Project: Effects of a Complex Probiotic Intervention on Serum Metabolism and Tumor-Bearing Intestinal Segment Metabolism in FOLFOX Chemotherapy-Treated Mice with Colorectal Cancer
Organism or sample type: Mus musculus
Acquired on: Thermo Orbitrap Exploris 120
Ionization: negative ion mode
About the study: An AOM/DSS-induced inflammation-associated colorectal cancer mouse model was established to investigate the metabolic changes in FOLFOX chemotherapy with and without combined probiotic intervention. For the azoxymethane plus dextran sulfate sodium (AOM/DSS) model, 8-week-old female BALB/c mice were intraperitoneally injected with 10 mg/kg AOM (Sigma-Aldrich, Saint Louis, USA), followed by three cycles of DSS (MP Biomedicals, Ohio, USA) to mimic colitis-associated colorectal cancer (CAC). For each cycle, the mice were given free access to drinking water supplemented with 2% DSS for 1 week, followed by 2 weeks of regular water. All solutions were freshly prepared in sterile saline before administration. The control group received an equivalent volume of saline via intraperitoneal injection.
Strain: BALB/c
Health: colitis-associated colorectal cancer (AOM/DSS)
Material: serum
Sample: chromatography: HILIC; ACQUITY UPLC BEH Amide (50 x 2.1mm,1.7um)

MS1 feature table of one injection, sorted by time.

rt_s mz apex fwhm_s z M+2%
75 764.004 8.8e4 5 - -
76 695.331 5.0e5 30 - -
76 981.342 4.7e5 30 - -
76 132.867 4.0e5 29 - -
76 871.342 2.5e5 27 - -
76 498.324 2.3e5 13 - -
76 1051.680 2.0e5 29 - -
76 929.006 1.9e5 14 - -
76 800.005 1.8e5 29 - -
76 766.667 1.7e5 24 - -
76 1037.008 1.6e5 16 - -
76 606.992 1.5e5 14 - -
76 924.345 1.3e5 27 - -
76 588.659 1.3e5 11 - -
76 515.325 1.2e5 11 - -
76 622.663 1.2e5 18 - -
76 624.660 1.1e5 6 - -
76 202.108 8.6e4 3 - -
76 870.011 8.5e4 7 - -
77 134.865 3.0e5 31 - -
77 944.675 2.4e5 29 - -
77 1052.345 2.1e5 30 - -
77 981.673 1.8e5 29 - -
77 642.328 1.8e5 19 - -
77 925.011 1.7e5 30 - -
77 157.027 1.3e5 5 - -
77 589.325 1.1e5 15 - -
77 1020.007 1.5e5 20 - -
77 639.665 9.6e4 14 - -
78 293.054 1.8e5 5 - -
78 587.327 1.8e5 21 - -
78 1104.516 1.5e5 7 - -
78 550.661 8.8e4 9 - -
79 729.501 1.7e5 28 - -
79 820.336 1.6e5 27 - -
79 292.069 1.4e5 6 - -
79 553.989 1.2e5 7 - -
79 781.006 1.2e5 17 - -
79 1160.514 1.1e5 8 - -
79 661.326 1.1e5 3 - -
79 1064.016 1.1e5 11 - -
79 1147.264 8.9e4 5 - -
79 692.668 2.2e5 30 - -
79 657.998 1.4e5 18 - -
79 678.994 1.1e5 9 - -
80 838.503 3.9e5 29 - -
80 641.662 2.1e5 23 - -
80 189.066 1.7e5 3 - -
80 640.331 1.6e5 30 - -
80 1034.013 1.4e5 3 - -
80 261.087 1.3e5 3 - -
80 1078.763 1.1e5 22 - -
80 489.489 9.8e4 6 - -
81 123.949 2.2e5 31 - -
81 941.513 1.9e5 29 - -
81 837.672 1.5e5 20 - -
81 906.254 1.4e5 20 - -
81 1184.521 1.2e5 9 - -
81 928.761 1.1e5 15 - -
81 621.998 9.9e4 5 - -
81 182.949 9.8e4 7 - -
81 836.006 7.4e5 31 - -
81 1106.014 2.0e5 29 - -
81 1017.674 1.5e5 29 - -
81 1049.683 1.2e5 20 - -
81 1090.768 9.9e4 3 - -
81 463.986 9.4e4 7 - -
81 1025.511 9.4e4 3 - -
82 1017.009 1.7e5 29 - -
82 920.503 1.3e5 5 - -
82 1034.677 1.1e5 8 3 -
82 1131.017 1.0e5 9 2 -
82 1037.674 1.0e5 4 - -
82 873.667 9.0e4 7 - -
83 944.009 8.7e5 29 2 -
83 1104.017 2.3e5 27 - -
83 919.006 2.0e5 29 - -
83 1066.760 1.3e5 11 - -
83 182.003 1.2e5 24 - -
83 1171.517 1.2e5 9 - -
83 229.048 1.3e6 10 - -
83 126.987 2.9e5 21 - -
83 943.261 1.8e5 29 - -
83 1161.015 1.2e5 4 - -
83 1011.011 1.1e5 5 2 -
83 1047.353 1.1e5 7 - -
83 836.257 1.0e5 3 - -
84 163.039 2.2e5 15 - -
84 786.997 1.8e5 30 - -
84 1014.347 1.3e5 15 - -
84 906.752 1.0e5 6 - -
85 1075.518 1.2e5 4 - -
85 1065.014 1.1e5 6 - -
85 1079.262 9.2e4 5 - -
85 1143.768 1.5e5 23 - -
85 1090.267 1.1e5 6 - -
86 944.757 3.6e5 29 2 -
86 1078.014 2.7e5 28 - -
86 1010.263 2.2e5 27 - -
86 1107.012 2.1e5 28 - -
86 1172.268 2.0e5 27 - -
86 313.237 1.0e5 5 - -
86 1010.013 1.0e5 6 - -
87 1014.013 3.9e5 30 - -
87 1105.015 3.4e5 29 - -
87 1031.682 2.6e5 20 - -
87 946.753 2.4e5 30 - -
87 915.512 1.6e5 25 - -
87 1184.020 1.5e5 17 - -
87 125.994 1.5e5 21 - -
87 819.669 1.4e5 17 - -
87 1050.347 1.4e5 18 - -
87 1023.512 1.0e5 9 - -
87 728.003 9.8e4 5 - -
87 945.507 7.3e5 29 - -
87 231.045 4.3e5 10 - -
87 1011.262 2.4e5 12 - -
87 838.747 1.8e5 20 2 -
87 1050.516 1.7e5 29 - -
87 1053.508 1.7e5 29 - -
87 732.996 1.4e5 15 - -
87 809.535 1.3e5 11 - -
87 230.051 1.2e5 6 - -
88 1034.344 3.3e5 29 - -
88 930.759 2.7e5 29 - -
88 1012.760 2.5e5 23 1 -
88 1009.762 2.0e5 29 - -
88 782.338 2.0e5 30 - -
88 867.611 1.8e5 13 1 -
88 766.001 1.6e5 30 - -
88 1146.266 1.5e5 16 - -
88 932.507 1.0e5 5 - -
89 942.012 4.9e5 28 - -
89 1053.344 4.3e5 30 - -
89 1017.342 3.9e5 31 - -
89 730.999 3.0e5 29 - -
89 1105.515 2.0e5 29 - -
89 942.678 1.9e5 29 - -
89 1144.768 1.8e5 28 - -
89 1132.016 1.3e5 9 - -
89 1078.263 1.2e5 13 - -
89 1173.017 1.2e5 10 - -
89 865.595 1.1e5 6 - -
89 553.989 9.9e4 7 - -
89 943.510 7.2e5 29 - -
89 1050.015 6.4e5 30 - -
89 1016.011 5.9e5 31 - -
89 1052.679 5.3e5 31 - -
89 837.565 4.5e5 11 1 -
89 1033.014 3.7e5 29 - -
89 943.759 3.3e5 23 - -
89 1019.339 2.1e5 11 - -
89 1015.010 1.9e5 29 - -
89 929.262 1.8e5 23 - -
89 1012.684 1.8e5 29 3 -
89 869.621 1.4e5 13 - -
89 1063.266 1.3e5 14 2 -
89 899.553 9.9e4 9 - -
90 839.581 1.3e6 15 1 -
90 982.008 5.0e5 30 1 -
90 931.757 3.1e5 26 2 -
90 731.997 2.6e5 29 - -
90 1171.269 2.3e5 20 - -
90 1031.017 2.2e5 24 - -
90 1064.764 2.2e5 24 - -
90 943.344 2.1e5 29 - -
90 981.008 2.0e5 29 - -
90 1092.266 1.9e5 21 - -
90 1169.771 1.8e5 13 - -
90 1159.516 1.7e5 29 - -
90 931.006 1.5e5 23 1 -
90 1157.019 1.2e5 19 2 -
90 287.089 1.2e5 5 - -
90 282.251 9.9e4 6 - -
91 158.033 1.4e6 5 - -
91 843.600 1.3e6 13 - -
91 979.345 5.1e5 30 - -
91 784.334 3.5e5 29 - -
91 196.047 2.7e5 4 - -
91 904.257 2.4e5 15 2 -
91 919.505 2.3e5 25 - -
91 1080.011 2.2e5 28 - -
91 785.998 2.0e5 29 - -
91 1103.019 2.0e5 28 - -
91 351.056 2.0e5 3 - -
91 947.337 1.9e5 15 - -
91 1146.766 1.8e5 27 - -
91 1144.269 1.7e5 27 - -
91 729.001 1.7e5 27 - -
91 767.333 1.6e5 30 - -
91 1009.266 1.6e5 29 - -
91 1185.519 1.6e5 26 - -
91 838.252 1.5e5 25 - -
91 821.001 1.5e5 13 - -
91 1054.341 1.4e5 11 - -
91 1030.351 1.4e5 30 - -
91 902.759 1.3e5 24 - -
91 799.340 1.3e5 7 - -
91 1171.018 1.2e5 7 - -
91 1066.759 1.1e5 13 - -
91 93.511 8.9e4 6 - -
91 838.003 1.1e6 31 - -
91 140.010 9.6e5 5 - -
91 1050.681 5.8e5 30 - -
91 872.007 3.6e5 23 - -
91 1032.347 2.8e5 31 - -
91 1005.685 2.8e5 5 1 -
91 1048.019 2.5e5 30 1 -
91 1012.015 1.9e5 30 1 -
91 781.671 1.9e5 5 - -
91 220.031 1.8e5 5 - -
91 782.504 1.6e5 27 - -
91 730.665 1.2e5 12 - -
91 606.992 8.7e4 7 - -
92 918.007 2.8e5 27 - -
92 1079.014 2.7e5 23 2 -
92 927.673 2.4e5 30 - -
92 1051.512 2.4e5 29 1 -
92 1065.263 2.0e5 25 - -
92 803.999 1.9e5 17 - -
92 984.006 1.8e5 29 - -
92 892.504 1.8e5 11 - -
92 1055.007 1.7e5 31 - -
92 889.508 1.6e5 17 2 -
92 1133.511 1.3e5 6 - -
93 842.600 1.4e6 11 - -
93 300.038 7.7e5 18 - -
93 844.604 5.8e5 12 - -
93 980.676 5.5e5 31 - -
93 978.013 3.3e5 29 - -
93 977.347 2.4e5 30 - -
93 1011.760 2.3e5 29 - -
93 1090.767 1.5e5 13 - -
93 767.998 1.5e5 14 - -
93 961.677 1.3e5 10 - -
93 942.262 1.3e5 21 2 -
93 918.754 1.3e5 5 - -
93 1075.520 1.1e5 4 2 -
93 1130.518 1.1e5 7 - -
93 971.510 9.8e4 5 - -
93 837.005 6.2e5 31 - -
93 980.011 5.6e5 30 - -
93 1145.266 2.5e5 13 1 -
93 800.671 2.2e5 31 - -
93 1158.517 1.7e5 29 - -
93 692.002 1.6e5 23 - -
93 1160.016 1.4e5 29 2 -
94 946.006 8.3e5 29 - -
94 942.511 4.3e5 28 2 -
94 1035.677 3.2e5 29 - -
94 1078.513 2.9e5 28 1 66
94 946.255 2.6e5 29 - -
94 730.500 2.1e5 29 - -
94 1172.767 2.1e5 28 - -
94 861.659 1.7e5 11 - -
94 903.588 1.6e5 9 1 -
94 1132.514 1.2e5 26 - -
94 1157.019 1.1e5 8 - -
94 1092.016 1.1e5 13 - -
95 94.183 4.8e5 10 - -
95 905.601 3.9e5 12 - -
95 305.054 2.9e5 5 - -
95 837.258 2.0e5 17 - -
95 1103.518 1.8e5 27 - -
95 1065.762 1.8e5 29 2 -
95 905.754 1.7e5 30 - -
95 1079.262 1.5e5 13 - -
95 1119.265 1.5e5 5 - -
95 1174.264 1.4e5 23 - -
95 1091.765 1.4e5 23 1 -
95 837.634 1.3e5 5 - -
95 1026.009 1.1e5 5 - -
95 1078.263 1.0e5 7 - -
95 199.019 9.9e4 6 - -
95 94.405 9.7e4 6 - -
95 833.628 1.6e6 11 - -
95 1052.012 8.6e5 30 - -
95 837.505 4.8e5 29 - -
95 783.003 3.8e5 31 1 -
95 797.650 2.4e5 11 - -
95 94.294 2.3e5 10 - -
95 1012.260 2.2e5 27 - -
95 815.581 2.1e5 11 - -
95 93.959 2.1e5 10 - -
95 835.008 2.0e5 30 2 -
95 892.004 1.9e5 29 - -
95 167.034 1.7e5 5 - -
95 1185.020 1.6e5 22 1 -
95 642.328 1.5e5 8 - -
95 137.024 1.4e5 8 - -
95 941.013 1.3e5 7 - -
95 1169.773 1.3e5 8 - -
95 1067.259 1.3e5 5 - -
95 1184.021 1.3e5 8 - -
95 1018.341 1.3e5 7 - -
95 928.761 1.2e5 9 - -
95 94.070 1.0e5 6 - -
96 874.666 5.2e5 13 - -
96 931.258 3.4e5 29 - -
96 907.601 2.8e5 10 1 -
96 923.574 1.9e5 11 1 -
96 1170.771 1.9e5 17 - -
96 852.652 1.7e5 11 - -
96 922.578 1.2e5 5 - -
96 765.337 1.1e5 6 - -
96 1156.520 1.1e5 5 - -
96 621.996 9.0e4 5 - -
97 739.551 1.4e6 7 1 -
97 1016.342 1.8e5 30 - -
97 903.758 1.8e5 29 - -
97 946.673 1.7e5 29 - -
97 1091.268 1.6e5 23 - -
97 919.558 1.0e5 5 - -
97 917.009 2.0e5 29 2 -
97 929.760 2.0e5 29 2 -
97 1186.517 1.6e5 25 - -
97 1143.273 1.2e5 5 - -
97 108.919 1.2e5 28 - -
97 816.582 1.1e5 5 - -
98 731.332 1.5e5 29 - -
98 837.751 1.3e5 29 - -
98 893.004 1.1e5 21 - -
99 944.258 2.8e5 11 - -
99 890.507 1.9e5 17 - -
99 291.209 1.6e5 23 - -
99 1011.011 1.2e5 5 - -
99 301.981 1.1e5 4 - -
99 947.504 3.0e5 28 2 -
99 784.501 2.1e5 29 - -
99 1173.267 1.6e5 27 - -
99 732.496 1.6e5 9 - -
100 1171.768 2.2e5 28 - -
100 328.483 1.0e5 3 - -
101 945.008 9.9e5 30 - -
101 222.026 8.6e5 3 - -
101 1051.347 6.1e5 31 - -
101 128.035 1.8e6 15 - -
101 81.948 1.7e6 3 - -
101 221.029 1.6e6 3 - -
101 514.283 1.2e6 2 - -
101 71.014 1.0e6 2 - -
101 273.170 1.0e6 4 - -
101 579.388 8.7e5 2 - -
101 202.108 8.2e5 3 - -
101 117.055 6.7e5 2 - -
101 72.943 4.1e5 31 - -
101 137.035 3.9e5 5 - -
101 149.045 3.7e5 15 - -
101 116.035 2.8e5 19 - -
101 786.331 2.3e5 7 - -
101 317.224 2.1e5 27 - -
102 110.899 1.5e6 3 - -
102 136.891 1.4e6 3 - -
102 817.598 1.3e6 3 1 -
102 655.423 1.1e6 3 - -
102 834.632 1.1e6 3 1 -
102 361.201 1.1e6 3 1 -
102 792.530 1.0e6 4 - -
102 186.077 8.3e5 3 - -
102 789.567 7.7e5 4 - -
102 209.031 7.4e5 3 - -
102 777.566 7.3e5 4 1 -
102 303.011 7.2e5 3 - -
102 885.545 7.2e5 3 1 -
102 144.045 6.8e5 2 - -
102 74.024 6.8e5 3 - -
102 820.555 6.6e5 6 - -
102 137.986 6.5e5 3 - -
102 96.922 6.5e5 3 - -
102 823.627 5.0e5 3 1 -
102 163.840 4.9e5 3 - -
102 807.614 4.8e5 3 - -
102 135.894 4.7e5 4 - -
102 315.208 3.3e5 22 - -
102 197.022 3.2e5 39 - -
102 614.394 3.2e5 3 - -
102 119.034 2.7e5 19 - -
102 142.050 2.6e5 18 - -
102 337.118 2.5e5 3 - -
102 309.146 2.2e5 4 - -
102 90.027 2.1e5 15 - -
102 147.066 1.6e5 4 - -
103 283.190 1.7e6 3 1 -
103 82.170 1.7e6 5 - -
103 883.529 1.5e6 3 1 -
103 947.574 1.5e6 2 - -
103 779.581 1.4e6 3 1 42
103 215.032 1.2e6 8 - -
103 761.536 1.2e6 3 - -
103 815.464 1.0e6 3 - -
103 311.222 9.6e5 5 - -
103 790.568 8.9e5 4 - -
103 85.063 8.0e5 4 - -
103 119.946 7.9e5 3 - -
103 82.282 7.3e5 6 - -
103 287.089 6.8e5 3 - -
103 165.019 6.8e5 3 - -
103 332.076 6.4e5 3 - -
103 617.270 6.3e5 14 1 -
103 191.019 6.0e5 13 - -
